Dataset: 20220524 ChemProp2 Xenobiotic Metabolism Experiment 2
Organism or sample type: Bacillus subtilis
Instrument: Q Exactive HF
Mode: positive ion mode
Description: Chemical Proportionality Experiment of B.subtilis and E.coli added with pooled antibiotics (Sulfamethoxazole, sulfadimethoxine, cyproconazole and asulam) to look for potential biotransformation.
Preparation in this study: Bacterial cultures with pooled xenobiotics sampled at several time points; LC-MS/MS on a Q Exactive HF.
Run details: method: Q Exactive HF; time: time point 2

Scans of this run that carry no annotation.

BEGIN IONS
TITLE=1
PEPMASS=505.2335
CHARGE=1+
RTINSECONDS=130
84.960 60
102.971 11
129.072 2
156.935 2
204.967 2
224.859 6
267.101 4
273.335 2
285.112 30
295.097 8
303.122 26
313.107 100
313.149 4
331.117 51
336.123 8
END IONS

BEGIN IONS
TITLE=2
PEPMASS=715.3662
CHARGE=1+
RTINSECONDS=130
84.960 35
102.971 4
123.116 3
224.859 8
267.101 6
285.112 27
295.098 10
303.123 13
303.328 3
313.107 100
313.148 4
331.117 45
336.121 3
373.734 3
405.313 3
505.234 4
601.539 3
END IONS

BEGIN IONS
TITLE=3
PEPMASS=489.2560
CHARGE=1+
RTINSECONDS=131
193.134 18
224.851 6
224.873 5
240.058 4
251.124 8
269.134 13
279.120 7
287.146 25
297.129 100
303.316 4
315.140 65
320.143 4
479.270 9
489.251 5
END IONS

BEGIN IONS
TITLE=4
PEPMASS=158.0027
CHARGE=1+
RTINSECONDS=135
72.082 4
78.998 8
86.097 7
97.008 37
106.992 23
113.060 4
125.003 100
130.065 4
148.018 3
END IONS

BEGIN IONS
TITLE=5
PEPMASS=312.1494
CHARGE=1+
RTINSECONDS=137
70.066 4
74.096 3
158.038 4
160.054 16
167.082 26
182.786 3
187.066 4
205.257 3
220.046 15
225.118 3
229.076 3
243.127 4
253.112 5
268.085 3
269.107 22
271.123 11
282.062 4
287.118 7
289.134 100
307.110 4
312.150 14
END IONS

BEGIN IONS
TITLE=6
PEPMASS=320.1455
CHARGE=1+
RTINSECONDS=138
127.075 5
193.134 25
224.837 5
224.858 11
251.124 12
269.135 18
279.119 7
287.145 44
297.129 100
315.139 53
END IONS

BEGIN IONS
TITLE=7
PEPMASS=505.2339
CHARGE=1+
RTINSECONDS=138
84.960 62
102.970 11
223.127 16
285.111 39
295.097 10
303.122 30
313.106 100
331.117 43
336.120 5
376.661 5
415.304 5
END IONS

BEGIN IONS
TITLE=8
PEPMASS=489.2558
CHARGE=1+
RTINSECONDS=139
193.133 21
224.858 14
251.126 6
269.133 13
279.119 6
287.144 27
297.129 100
315.139 72
479.273 10
489.253 6
END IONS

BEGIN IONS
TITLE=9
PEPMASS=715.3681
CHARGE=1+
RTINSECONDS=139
50.944 5
84.960 30
87.025 6
90.119 5
209.982 5
285.111 20
303.123 11
313.107 100
331.117 29
414.154 5
END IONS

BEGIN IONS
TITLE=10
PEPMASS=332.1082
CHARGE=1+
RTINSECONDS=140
65.983 7
70.066 7
137.070 14
165.138 12
168.014 10
193.133 19
196.008 7
224.864 11
235.020 10
237.111 7
239.049 14
249.034 11
253.030 12
267.047 7
289.067 20
291.081 19
293.061 7
307.076 23
309.092 100
END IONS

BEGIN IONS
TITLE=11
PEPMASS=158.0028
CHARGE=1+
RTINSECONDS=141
72.081 4
78.997 8
86.097 3
97.008 37
106.992 22
113.060 5
125.003 100
130.065 4
148.019 3
END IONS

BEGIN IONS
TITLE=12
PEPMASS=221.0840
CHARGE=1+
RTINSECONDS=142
91.069 69
101.043 100
END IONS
